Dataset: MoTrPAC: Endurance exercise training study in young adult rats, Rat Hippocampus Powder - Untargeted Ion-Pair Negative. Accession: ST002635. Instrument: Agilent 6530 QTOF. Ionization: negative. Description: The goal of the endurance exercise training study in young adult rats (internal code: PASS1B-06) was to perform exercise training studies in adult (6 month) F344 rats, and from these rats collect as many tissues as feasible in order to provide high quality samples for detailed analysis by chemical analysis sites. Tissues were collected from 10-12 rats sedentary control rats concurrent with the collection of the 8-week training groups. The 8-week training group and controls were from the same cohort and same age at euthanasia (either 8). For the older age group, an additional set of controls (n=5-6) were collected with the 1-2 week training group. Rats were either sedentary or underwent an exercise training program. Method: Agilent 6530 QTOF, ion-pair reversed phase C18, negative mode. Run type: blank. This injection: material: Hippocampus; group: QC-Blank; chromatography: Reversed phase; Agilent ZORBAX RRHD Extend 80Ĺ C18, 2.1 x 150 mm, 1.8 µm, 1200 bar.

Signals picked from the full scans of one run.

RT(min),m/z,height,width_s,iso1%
5.26,367.916,1.1e3,31,-
5.26,464.919,9.9e2,5,-
5.26,629.923,9.7e2,9,-
5.26,549.950,9.4e2,9,-
5.26,662.920,9.1e2,8,-
5.26,532.920,8.9e2,21,-
5.26,811.895,8.7e2,7,-
5.26,687.903,8.5e2,12,-
5.26,660.867,8.3e2,10,-
5.26,539.000,7.5e2,10,-
5.28,628.872,8.5e2,10,-
5.28,758.813,7.5e2,8,-
5.30,574.962,9.7e2,10,-
5.30,409.958,9.6e2,7,-
5.30,553.938,8.2e2,8,-
5.30,413.985,7.6e2,8,-
5.31,687.912,1.4e3,18,-
5.31,518.948,8.4e2,13,-
5.31,267.934,7.1e2,8,-
5.31,718.811,7.0e2,7,-
5.33,504.934,1.7e3,74,-
5.33,132.924,1.4e3,10,-
5.33,762.894,1.1e3,6,-
5.33,653.913,1.0e3,6,-
5.33,689.898,8.6e2,5,-
5.33,232.974,8.1e2,20,-
5.33,634.929,7.9e2,27,-
5.33,525.896,7.8e2,14,-
5.33,575.939,6.9e2,8,-
5.35,611.924,1.6e3,6,-
5.35,480.984,1.4e3,40,-
5.35,573.967,1.2e3,43,-
5.35,767.838,8.6e2,7,-
5.35,762.824,8.0e2,9,-
5.35,822.798,7.6e2,7,-
5.36,823.850,1.0e3,9,-
5.36,530.926,8.9e2,18,-
5.36,720.814,8.8e2,6,-
5.36,449.975,8.4e2,8,-
5.36,610.909,6.9e2,9,-
5.38,449.916,1.2e3,12,-
5.38,462.923,1.0e3,19,-
5.38,658.940,9.9e2,7,-
5.38,647.887,9.8e2,7,-
5.38,735.919,8.1e2,9,-
5.38,690.904,8.0e2,8,-
5.38,517.967,6.8e2,9,-
5.40,623.877,9.8e2,17,-
5.40,480.882,9.3e2,9,-
5.40,745.881,7.8e2,7,-
5.40,789.873,7.4e2,9,-
5.41,571.909,9.9e2,36,-
5.43,232.975,1.1e3,29,-
5.43,742.854,8.0e2,10,-
5.43,729.891,7.7e2,7,-
5.43,617.933,7.6e2,10,-
5.43,657.942,6.8e2,17,-
5.45,249.978,1.2e3,25,-
5.45,747.870,8.0e2,16,-
5.45,656.844,7.9e2,8,-
5.45,842.817,7.0e2,13,-
5.46,560.891,1.1e3,15,-
5.46,563.891,9.6e2,12,-
5.46,769.894,8.2e2,6,-
5.48,533.953,1.2e3,47,-
5.48,678.819,9.3e2,18,-
5.48,505.934,8.6e2,8,-
5.48,702.842,7.7e2,16,-
5.50,622.906,9.0e2,39,-
5.50,707.877,8.6e2,27,-
5.50,665.864,8.4e2,17,-
5.50,631.951,7.0e2,24,-
5.51,693.920,7.0e2,8,-
5.53,546.918,8.2e2,19,-
5.53,509.922,7.8e2,8,-
5.53,624.881,7.8e2,6,-
5.53,749.857,7.3e2,7,-
5.53,788.880,7.1e2,4,-
5.54,415.979,1.0e3,36,-
5.54,680.824,7.3e2,6,-
5.54,667.922,6.8e2,12,-
5.56,607.905,1.2e3,9,-
5.56,611.920,9.9e2,19,-
5.56,767.826,8.4e2,8,-
5.56,492.136,7.8e2,5,-
5.56,762.891,7.1e2,5,-
5.58,664.898,1.1e3,22,-
5.58,374.993,8.8e2,27,-
5.58,445.922,7.8e2,8,-
5.58,562.884,7.4e2,11,-
5.59,251.974,1.7e3,39,-
5.59,573.967,1.0e3,20,-
5.59,664.891,9.6e2,16,-
5.59,565.891,8.2e2,15,-
5.59,628.921,7.9e2,7,-
5.61,804.887,1.1e3,11,-
5.61,784.846,9.4e2,12,-
5.61,629.907,7.5e2,6,-
5.63,462.924,1.3e3,14,-
5.63,497.982,1.3e3,50,-
